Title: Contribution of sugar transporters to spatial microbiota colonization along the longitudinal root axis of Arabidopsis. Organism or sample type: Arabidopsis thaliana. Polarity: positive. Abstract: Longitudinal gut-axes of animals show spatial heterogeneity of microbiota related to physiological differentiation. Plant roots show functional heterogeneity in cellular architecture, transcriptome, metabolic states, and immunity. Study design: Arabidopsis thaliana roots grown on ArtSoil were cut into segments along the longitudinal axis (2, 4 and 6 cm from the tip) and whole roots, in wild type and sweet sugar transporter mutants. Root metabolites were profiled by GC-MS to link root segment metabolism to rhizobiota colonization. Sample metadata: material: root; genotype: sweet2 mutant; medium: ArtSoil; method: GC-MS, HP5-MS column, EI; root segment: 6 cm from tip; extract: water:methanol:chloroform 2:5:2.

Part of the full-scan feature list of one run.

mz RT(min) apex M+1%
187.1 7.52 3.8e3 -
355.0 7.54 4.4e3 36
68.0 7.55 3.5e3 -
97.1 7.55 4.9e3 -
109.1 7.55 3.2e3 -
99.1 7.55 2.4e3 -
124.1 7.55 2.3e3 -
82.0 7.55 2.9e3 -
66.9 7.55 2.1e3 -
137.0 7.55 2.1e3 -
133.0 7.56 1.3e4 -
163.0 7.56 1.6e4 18
211.0 7.56 1.1e4 19
256.0 7.56 9.5e3 18
135.0 7.56 7.3e3 -
195.0 7.56 6.2e3 16
98.0 7.56 4.4e3 -
89.0 7.56 3.5e3 -
118.9 7.56 2.5e3 -
166.0 7.59 2.8e3 -
201.0 7.59 2.1e3 22
168.0 7.59 3.2e3 -
151.0 7.60 4.1e3 20
355.1 7.64 4.6e3 -
267.0 7.64 4.5e3 -
241.0 7.64 2.5e3 -
356.0 7.66 2.2e3 -
267.0 7.67 4.7e3 -
355.1 7.67 4.8e3 -
105.0 7.67 2.6e3 -
102.0 7.67 1.6e4 -
176.1 7.67 9.1e3 -
103.0 7.67 8.6e3 -
191.1 7.67 6.7e3 22
86.0 7.67 6.2e3 -
119.0 7.67 5.8e3 -
104.0 7.67 4.9e3 -
100.0 7.67 4.9e3 -
99.0 7.67 3.0e3 -
218.1 7.67 2.9e3 -
116.0 7.67 2.8e3 -
171.0 7.67 2.7e3 -
177.0 7.67 2.6e3 -
146.1 7.68 7.0e3 -
101.0 7.68 3.2e3 -
268.0 7.68 2.1e3 -
225.0 7.69 7.7e3 17
227.0 7.69 6.4e3 17
237.0 7.69 5.4e3 17
115.0 7.69 2.1e3 -
172.0 7.71 2.3e3 -
216.0 7.72 4.4e3 -
188.1 7.72 3.9e3 -
117.0 7.72 4.4e3 -
210.0 7.73 2.4e3 -
127.0 7.73 1.7e4 12
126.0 7.73 1.6e4 -
139.0 7.73 1.1e4 -
71.0 7.73 2.4e3 -
140.0 7.74 3.6e3 -
106.0 7.74 2.6e3 -
146.1 7.74 2.1e3 -
145.0 7.79 2.5e3 -
117.0 7.79 8.5e3 -
201.1 7.79 7.2e3 17
143.0 7.79 3.5e3 18
159.0 7.79 2.1e3 20
81.9 7.80 2.1e3 -
112.1 7.81 9.2e3 -
181.1 7.81 7.2e3 11
169.0 7.82 3.7e3 21
89.0 7.86 2.2e3 -
91.0 7.92 5.2e3 -
88.0 7.92 3.2e3 -
86.0 7.92 3.0e3 -
285.1 7.92 9.6e3 20
118.0 7.92 6.0e3 -
116.0 7.92 4.7e3 -
108.0 7.92 4.3e3 -
143.0 7.92 3.8e3 -
198.0 7.92 2.3e3 -
61.0 7.92 2.2e3 -
132.0 7.93 5.8e3 -
83.1 7.93 3.5e3 -
215.1 7.93 8.4e3 19
207.0 7.96 1.2e4 22
265.0 7.96 1.1e4 26
250.9 7.96 2.4e3 -
117.0 7.96 1.0e4 -
249.0 7.96 6.5e3 -
191.0 7.96 3.4e3 -
156.0 7.98 9.1e3 18
129.0 7.99 4.0e3 -
86.0 7.99 2.8e3 -
100.1 7.99 1.7e4 -
246.1 7.99 6.6e3 23
133.0 7.99 6.3e3 -
103.0 7.99 6.1e3 -
128.0 7.99 5.4e3 -
101.0 7.99 3.4e3 -
142.1 7.99 3.4e3 -
114.0 7.99 2.2e3 -
170.0 8.03 4.7e3 -
169.0 8.03 1.5e4 -
193.0 8.03 4.8e3 20
87.0 8.04 2.3e3 -
221.0 8.07 2.2e3 -
169.0 8.07 1.4e4 15
227.1 8.09 6.0e3 21
217.1 8.09 3.9e3 24
255.0 8.10 2.1e3 -
211.0 8.10 6.0e3 -
180.0 8.14 5.3e3 -
379.1 8.15 3.3e3 20
322.0 8.15 2.1e3 17
250.9 8.16 2.9e3 29
207.0 8.16 1.4e4 23
265.0 8.16 1.3e4 20
249.0 8.16 7.6e3 26
205.0 8.16 2.3e3 -
193.0 8.16 2.2e3 -
133.0 8.17 6.0e3 -
117.0 8.17 4.8e3 -
74.0 8.17 1.2e4 -
71.0 8.17 2.9e3 -
99.0 8.17 1.8e4 -
146.1 8.17 1.1e4 -
66.0 8.17 8.8e3 -
100.0 8.17 7.4e3 -
87.1 8.17 6.9e3 -
132.0 8.17 6.0e3 -
186.0 8.17 5.7e3 22
204.1 8.17 4.9e3 -
115.0 8.17 3.1e3 -
155.0 8.17 2.8e3 -
101.0 8.17 2.5e3 -
114.0 8.17 2.5e3 -
157.0 8.17 2.2e3 -
64.0 8.18 2.6e3 -
174.0 8.19 4.0e3 -
96.0 8.21 2.3e3 -
209.0 8.21 2.1e3 -
221.0 8.22 7.6e3 19
248.1 8.26 7.3e3 23
152.0 8.27 2.4e3 -
103.0 8.27 1.1e4 -
191.0 8.27 4.1e3 20
89.0 8.27 3.3e3 -
145.0 8.27 2.6e3 -
101.0 8.28 8.0e3 -
66.0 8.28 7.7e3 -
88.0 8.28 4.0e3 -
115.0 8.28 2.8e3 -
95.0 8.28 2.6e3 -
61.0 8.28 2.5e3 -
100.0 8.28 5.5e3 -
205.0 8.28 2.5e3 22
194.0 8.32 6.0e3 -
228.0 8.32 4.3e3 22
181.0 8.32 3.7e3 -
241.0 8.33 2.4e3 -
110.0 8.33 1.2e4 -
336.0 8.33 4.9e3 17
242.0 8.33 2.1e3 -
117.0 8.36 3.8e3 -
217.0 8.37 5.5e3 18
175.1 8.42 5.1e3 22
100.0 8.44 7.7e3 -
158.0 8.44 4.2e3 -
115.0 8.44 3.5e3 -
114.0 8.44 3.5e3 -
144.0 8.44 4.5e3 -
146.1 8.44 4.5e3 -
159.0 8.44 2.6e3 -
234.1 8.44 2.4e3 20
103.0 8.45 5.5e3 -
133.0 8.45 5.5e3 -
219.1 8.45 2.8e3 -
129.0 8.46 7.4e3 -
67.0 8.46 2.1e3 -
145.1 8.46 3.3e3 -
228.0 8.48 1.2e4 -
229.0 8.48 5.4e3 -
207.0 8.48 5.8e3 24
314.0 8.48 4.7e3 28
406.1 8.48 4.0e3 38
352.1 8.48 2.3e3 29
98.0 8.49 3.1e3 -
70.0 8.49 3.3e3 -
211.1 8.49 2.9e3 -
125.1 8.49 2.4e3 -
171.1 8.50 3.5e3 -
186.0 8.52 3.1e3 22
86.0 8.57 1.7e4 -
133.0 8.57 8.5e3 -
262.1 8.57 5.0e3 -
114.0 8.57 2.9e3 -
172.0 8.57 2.7e3 -
87.0 8.57 2.7e3 -
189.1 8.57 2.3e3 -
259.0 8.57 4.2e3 25
128.0 8.57 2.7e3 -
182.0 8.58 2.2e3 -
180.0 8.58 2.8e3 -
102.1 8.62 5.7e3 -
232.1 8.62 5.1e3 -
100.0 8.62 3.1e3 -
260.1 8.62 2.6e3 -
156.1 8.64 4.5e3 -
128.0 8.64 4.1e3 -
173.0 8.64 5.6e3 -
97.0 8.65 2.2e3 -
204.1 8.65 1.6e4 -
129.0 8.65 1.1e4 -
219.1 8.65 9.0e3 -
217.1 8.65 5.7e3 -
293.1 8.65 4.1e3 32
220.1 8.65 3.6e3 -
87.0 8.65 1.6e4 -
104.0 8.65 1.2e4 -
203.0 8.65 1.1e4 -
71.1 8.65 1.1e4 -
101.0 8.65 7.0e3 -
113.0 8.65 6.6e3 -
84.1 8.65 3.8e3 -
252.0 8.65 3.2e3 -
95.9 8.65 2.9e3 -
83.0 8.65 2.3e3 -
197.0 8.66 1.7e4 11
61.0 8.66 1.5e4 8
178.0 8.66 1.4e4 -
239.1 8.66 1.3e4 25
145.0 8.66 1.2e4 -
116.0 8.66 1.2e4 -
89.0 8.66 1.2e4 -
180.0 8.66 1.1e4 -
120.0 8.66 1.1e4 -
85.0 8.66 1.1e4 -
175.0 8.66 9.5e3 -
373.1 8.66 7.6e3 37
176.0 8.66 7.5e3 -
70.1 8.66 7.2e3 -
161.0 8.66 7.0e3 -
287.0 8.66 6.9e3 14
126.0 8.66 6.8e3 -
91.0 8.66 6.2e3 -
224.1 8.66 5.3e3 -
387.2 8.66 5.2e3 42
237.0 8.66 4.9e3 -
89.8 8.66 4.8e3 -
106.0 8.66 4.4e3 -
241.0 8.66 3.9e3 20
109.0 8.66 3.3e3 -
99.0 8.66 2.5e3 -
295.0 8.66 2.2e3 -
112.0 8.66 2.1e3 -
311.1 8.66 2.0e3 -
108.0 8.66 2.0e3 -
143.0 8.66 3.2e3 -
88.0 8.66 3.1e3 -
93.0 8.66 2.8e3 -
162.0 8.66 2.3e3 -
175.0 8.70 4.1e3 -
224.0 8.70 3.5e3 -
254.1 8.70 3.3e3 -
238.0 8.70 2.7e3 -
217.0 8.70 2.5e3 -
146.1 8.71 1.4e4 -
144.0 8.72 3.9e3 -
173.0 8.73 1.4e4 13
101.0 8.73 5.4e3 -
116.0 8.73 3.6e3 -
229.0 8.73 2.4e3 27
129.1 8.73 6.5e3 -
120.9 8.75 2.1e3 -
155.0 8.75 1.5e4 11
163.0 8.75 6.5e3 12
136.9 8.75 5.3e3 10
164.9 8.75 3.1e3 -
171.0 8.76 9.4e3 -
83.0 8.78 2.3e3 -
68.0 8.78 2.5e3 -
211.1 8.78 5.7e3 23
183.0 8.79 1.6e4 -
341.0 8.80 4.8e3 34
429.1 8.80 2.3e3 -
231.0 8.81 5.6e3 20
136.0 8.83 1.2e4 19
106.0 8.83 7.4e3 -
129.1 8.86 2.6e3 -
219.1 8.86 1.7e4 -
146.1 8.86 9.4e3 -
132.0 8.86 6.2e3 -
118.0 8.86 3.8e3 -
221.0 8.86 2.3e3 20
101.0 8.86 2.2e3 -
232.1 8.87 6.1e3 26
220.1 8.87 5.0e3 -
86.0 8.87 2.5e3 -
170.0 8.87 2.4e3 -
100.0 8.87 6.9e3 -
102.1 8.89 4.2e3 -
429.0 8.92 2.1e3 39
341.0 8.93 5.1e3 26
156.1 8.93 3.1e3 18
117.0 9.00 1.1e4 -
162.0 9.00 6.8e3 -
112.0 9.01 1.3e4 16
256.0 9.01 9.6e3 16
132.0 9.01 5.7e3 -
118.0 9.01 4.6e3 -
68.0 9.01 3.1e3 -
145.0 9.01 2.8e3 -
217.0 9.01 2.8e3 -
86.0 9.02 8.4e3 -
276.1 9.02 5.7e3 26
100.0 9.02 5.6e3 -
101.0 9.02 2.2e3 -
248.1 9.02 1.7e4 -
249.1 9.02 5.7e3 -
172.0 9.03 1.0e4 -
133.0 9.03 7.7e3 -
129.0 9.03 7.0e3 -
173.0 9.03 5.6e3 -
116.0 9.03 4.4e3 -
218.1 9.04 3.6e3 26
61.0 9.04 2.5e3 -
183.0 9.04 4.3e3 -
156.0 9.04 2.3e3 -
207.0 9.09 8.5e3 24
310.9 9.09 2.9e3 -
191.0 9.09 2.8e3 -
250.9 9.09 2.5e3 28
266.9 9.09 2.2e3 -
116.0 9.11 5.2e3 -
240.0 9.11 3.0e3 26
71.0 9.14 2.3e3 -
131.0 9.14 1.1e4 -
254.0 9.14 3.0e3 -
113.0 9.14 2.8e3 -
85.0 9.14 2.3e3 -
203.0 9.14 2.3e3 -
180.0 9.15 6.0e3 22
136.0 9.15 2.4e3 -
129.0 9.19 3.4e3 -
341.0 9.21 2.9e3 31
183.0 9.22 3.6e3 -
115.0 9.24 2.2e3 -
129.0 9.26 2.2e3 -
179.0 9.26 2.2e3 -
227.1 9.27 1.6e4 14
100.0 9.27 7.0e3 -
202.0 9.27 4.2e3 23
116.0 9.27 3.8e3 -
186.0 9.27 3.5e3 19
292.1 9.28 6.6e3 31
205.1 9.28 2.8e3 -
189.0 9.28 8.3e3 23
102.0 9.28 2.6e3 -
103.0 9.29 5.1e3 -
117.0 9.29 5.0e3 -
101.0 9.29 3.5e3 -
342.0 9.30 3.4e3 -
343.0 9.30 2.1e3 -
341.0 9.30 8.4e3 -
429.1 9.30 3.7e3 45
222.0 9.31 2.2e3 23
174.1 9.32 5.6e3 19
86.0 9.32 4.6e3 -
285.1 9.33 1.1e4 23
227.0 9.33 2.3e3 25
99.0 9.35 5.8e3 -
241.1 9.35 1.4e4 21
255.1 9.35 7.2e3 -
256.1 9.35 7.0e3 28
113.0 9.36 2.6e3 -
245.0 9.37 1.8e4 24
143.0 9.37 2.8e3 -
340.9 9.39 3.4e3 28
103.0 9.42 5.1e3 -
281.0 9.45 1.3e4 27
355.1 9.45 1.2e4 35
267.0 9.45 1.0e4 29
443.2 9.46 9.9e3 40
217.0 9.46 4.4e3 -
213.0 9.46 2.9e3 24
132.0 9.51 1.4e4 -
187.1 9.51 3.2e3 19
159.0 9.51 2.4e3 -
105.0 9.51 2.2e3 -
81.1 9.51 7.6e3 -
171.1 9.51 3.6e3 -
143.0 9.51 2.6e3 -
119.0 9.51 2.3e3 -
61.0 9.51 2.1e3 -
110.1 9.51 1.6e4 -
95.1 9.51 1.5e4 -
96.1 9.51 1.4e4 -
82.1 9.51 1.1e4 -
157.1 9.51 7.3e3 -
